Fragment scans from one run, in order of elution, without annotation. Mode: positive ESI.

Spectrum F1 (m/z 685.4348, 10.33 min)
- 685.437;100
- 226.954;27
- 216.923;20
- 617.449;12
- 218.922;8
- 485.357;8
- 618.578;8
- 90.977;7
- 158.965;6
- 682.465;6
- 683.414;5
- 206.893;5
- 311.288;5
- 457.371;4
- 200.954;4
- 208.896;4
- 683.567;3
- 618.443;3
- 619.581;3
- 682.796;3

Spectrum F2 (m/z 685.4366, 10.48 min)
- 685.437;100
- 216.924;31
- 682.461;21
- 226.952;19
- 682.793;14
- 682.121;14
- 158.964;10
- 218.923;9
- 683.449;8
- 667.780;7
- 90.979;4
- 623.533;4
- 668.117;3
- 223.095;3
- 619.477;3
- 181.088;3
- 206.895;3
- 155.074;3
- 667.448;3
- 252.879;3
- 682.564;3

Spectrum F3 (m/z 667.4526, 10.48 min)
- 667.454;100
- 311.297;78
- 226.952;32
- 312.300;14
- 216.925;12
- 158.966;9
- 200.954;9
- 664.457;7
- 90.977;5
- 264.929;5
- 218.918;5
- 237.112;4
- 208.893;4
- 665.457;4
- 205.047;4
- 362.934;3

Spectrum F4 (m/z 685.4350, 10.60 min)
- 685.436;100
- 226.952;25
- 216.925;20
- 158.964;8
- 218.922;8
- 560.500;6
- 683.439;5
- 123.043;4
- 558.492;4
- 193.086;3
- 253.102;3
- 352.896;3
- 200.952;3
- 163.000;2
- 253.153;2
- 410.853;2
- 343.223;2
- 479.258;2
- 237.110;2
- 252.977;2
- 284.904;2
- 367.160;2

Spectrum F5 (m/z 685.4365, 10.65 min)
- 685.435;100
- 226.952;25
- 216.924;21
- 158.965;11
- 683.446;9
- 218.916;8
- 683.541;4
- 80.949;3
- 137.060;3
- 619.465;3
- 175.037;3
- 90.979;3
- 206.892;3
- 560.491;3
- 683.602;3
- 200.950;3
- 385.179;2
- 354.887;2

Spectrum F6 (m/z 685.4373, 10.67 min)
- 685.437;100
- 226.952;25
- 216.923;23
- 158.964;11
- 218.917;7
- 682.199;5
- 206.898;5
- 619.467;4
- 683.420;4
- 410.858;3
- 683.545;3
- 627.571;3
- 683.343;2
- 243.943;2
- 682.505;2
- 217.928;2
- 620.465;2
- 123.043;2
- 293.139;2
- 385.188;2

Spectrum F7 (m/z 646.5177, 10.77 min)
- 232.134;100
- 204.101;13
- 233.136;10
- 646.521;10
- 216.923;5
- 226.954;5
- 158.965;4
- 90.977;3
- 218.923;3
- 643.598;3
- 644.608;3
- 175.035;2

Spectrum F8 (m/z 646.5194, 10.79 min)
- 232.134;100
- 646.523;13
- 233.136;12
- 216.923;11
- 204.103;10
- 226.953;7
- 158.964;6
- 218.922;6
- 429.380;5
- 135.003;5
- 90.979;4
- 644.608;4
- 643.418;4
- 643.593;4
- 163.074;4
- 243.940;4
- 644.436;4
- 249.112;3
- 205.103;3
- 643.506;3

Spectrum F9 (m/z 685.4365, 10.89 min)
- 685.436;100

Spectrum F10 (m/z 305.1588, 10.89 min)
- 305.158;100
- 303.142;17
- 91.056;7
- 212.237;5

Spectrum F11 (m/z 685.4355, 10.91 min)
- 685.436;100

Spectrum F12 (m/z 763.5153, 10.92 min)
- 101.072;100
- 216.923;12
- 226.951;10
- 102.074;7
- 706.626;5
- 158.965;4
- 420.882;3
- 352.898;2

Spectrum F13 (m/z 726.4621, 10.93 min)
- 685.436;100
- 686.439;50
- 687.443;11

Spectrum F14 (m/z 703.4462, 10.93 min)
- 226.953;100
- 158.966;29
- 701.422;20
- 362.922;16
- 227.952;8
- 309.175;7
- 495.273;7
- 216.918;6
- 700.481;6
- 294.941;6
- 90.977;5
- 551.326;5
- 156.987;5
- 700.599;5
- 671.388;4
- 255.130;4
- 641.569;4

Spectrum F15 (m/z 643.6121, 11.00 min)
- 643.609;100
- 216.922;11
- 641.331;8
- 226.952;7
- 158.965;5
- 123.041;5
- 283.265;4
- 90.978;4
- 640.588;4
- 237.116;4
- 339.143;3
- 640.417;3
- 255.231;3
- 353.156;3
- 243.943;3
- 267.120;2

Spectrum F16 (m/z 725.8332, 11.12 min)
- 685.437;100
- 686.439;44
- 725.830;16
- 687.439;8
- 226.953;4
- 216.923;4

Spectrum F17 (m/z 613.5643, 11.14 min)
- 613.564;100
- 283.264;16
- 226.950;4
- 158.965;3
- 610.579;3
- 216.922;3
- 284.264;3
- 123.043;3
- 611.584;2
- 611.488;2
- 255.236;2
- 90.978;2
- 610.513;2
- 196.108;1
- 311.149;1
- 283.118;1
- 237.111;1
- 311.302;1
- 181.084;1
- 235.133;1
- 218.919;1
- 249.148;1

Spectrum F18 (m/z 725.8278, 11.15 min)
- 685.437;100
- 686.439;49
- 725.831;24
- 687.445;13
- 226.952;9
- 216.925;4
- 158.964;3
- 218.922;2

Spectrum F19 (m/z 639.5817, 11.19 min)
- 639.582;100
- 283.264;22
- 311.296;10
- 226.951;7
- 637.549;4
- 216.924;4
- 90.979;3
- 284.268;3
- 200.949;3
- 309.272;3
- 161.021;3
- 637.376;2
- 637.502;2
- 243.941;2
- 184.984;2
- 135.007;2
- 439.146;2
- 158.968;2
- 312.299;2

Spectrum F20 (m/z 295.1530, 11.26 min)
- 90.978;100
- 158.964;31
- 237.110;16
- 226.951;13
- 235.093;13
- 179.068;12
- 293.139;6
- 195.099;5
- 223.093;5
- 156.987;4
- 295.154;4

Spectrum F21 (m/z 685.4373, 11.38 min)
- 685.437;100
- 226.952;6
- 560.525;4
- 216.926;3
- 158.966;3
- 559.518;3
- 683.641;3
- 193.083;2
- 683.426;1
- 683.592;1
- 682.619;1
- 221.114;1
- 225.074;1
- 342.874;1
- 683.513;1
- 237.114;1
- 243.940;1
- 683.364;1

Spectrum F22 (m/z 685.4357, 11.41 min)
- 685.436;100
- 226.952;5
- 559.523;3
- 683.633;3
- 218.920;2
- 216.924;2
- 683.421;2
- 197.079;1
- 237.113;1
- 311.293;1
- 158.967;1
- 235.130;1
- 295.152;1
- 683.325;1

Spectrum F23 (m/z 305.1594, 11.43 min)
- 305.159;100
- 212.238;8
- 303.143;8
- 249.110;6

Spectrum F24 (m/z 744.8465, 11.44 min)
- 744.842;100
- 200.954;33
- 226.952;25
- 336.925;15
- 676.455;13
- 676.592;13
- 158.965;9
- 741.521;9
- 742.674;8
- 327.228;8
- 181.087;8
- 677.596;8
- 216.925;7
- 463.360;6
- 405.181;6
- 268.968;6
- 135.006;6
- 741.599;6
- 132.989;5

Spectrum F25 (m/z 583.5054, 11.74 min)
- 583.507;100
- 226.951;87
- 158.965;70
- 580.601;66
- 581.288;43
- 175.036;34
- 295.155;33
- 90.977;32
- 581.364;32
- 137.059;29
- 581.602;27
- 135.004;25
- 107.969;23
- 580.669;21
- 243.017;21
- 277.136;18
- 310.308;17
- 181.082;17
- 315.193;17
- 197.080;16
- 235.130;16
- 241.005;16

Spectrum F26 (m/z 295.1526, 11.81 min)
- 90.977;100
- 158.965;28
- 237.110;27
- 179.069;25
- 195.100;9
- 293.135;7
- 295.149;6
- 235.098;6
- 238.113;6
- 226.952;5
- 123.042;4

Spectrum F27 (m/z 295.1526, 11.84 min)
- 90.978;100
- 158.965;36
- 237.110;21
- 179.071;12
- 226.954;9
- 235.097;8
- 123.043;6
- 195.100;6
- 235.132;6

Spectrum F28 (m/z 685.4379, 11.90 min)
- 685.437;100
- 226.949;5
- 216.923;2
- 158.966;2
- 683.539;1
- 683.347;1
- 683.631;1
- 200.951;1
- 237.112;1
- 137.059;1
- 682.645;1

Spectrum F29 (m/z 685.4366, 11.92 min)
- 685.435;100
- 226.953;3
- 683.428;3
- 216.923;3
- 683.627;2
- 123.042;2
- 158.966;1
- 295.151;1
- 683.320;1
- 251.126;1
- 137.061;1
- 209.082;1
- 237.112;1

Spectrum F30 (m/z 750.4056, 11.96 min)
- 709.382;100
- 711.381;54
- 710.382;48
- 226.952;25
- 712.386;19
- 216.924;18
- 158.965;7
- 205.047;6
- 747.521;5
- 218.919;5
- 352.899;5
- 321.163;5
- 711.319;4
- 748.600;4
- 135.002;4
- 420.889;4

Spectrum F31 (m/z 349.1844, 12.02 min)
- 349.185;100
- 293.137;11
- 347.171;7
- 90.978;6
- 291.159;5
- 235.095;4
- 251.129;3
- 91.055;3
- 213.011;2
- 283.122;2

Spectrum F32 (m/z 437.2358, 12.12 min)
- 437.238;100
- 184.890;19
- 371.160;12
- 158.965;11
- 252.877;8
- 107.969;7
- 435.257;6
- 435.219;5

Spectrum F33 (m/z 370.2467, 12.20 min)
- 124.088;100
- 125.092;11
- 148.086;11
- 283.263;8
- 90.976;3
- 368.425;3
- 165.114;3
- 83.060;2
- 189.115;2

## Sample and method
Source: Mus musculus
Mass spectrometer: maXis
Run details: method: C18 reverse phase, positive ESI, Bruker maXis Impact; health: healthy; treatment: Salmonella infection; sex: male; extract: 50% methanol; time: day 15; material: feces
Data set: SEED - Mouse Fecal Samples
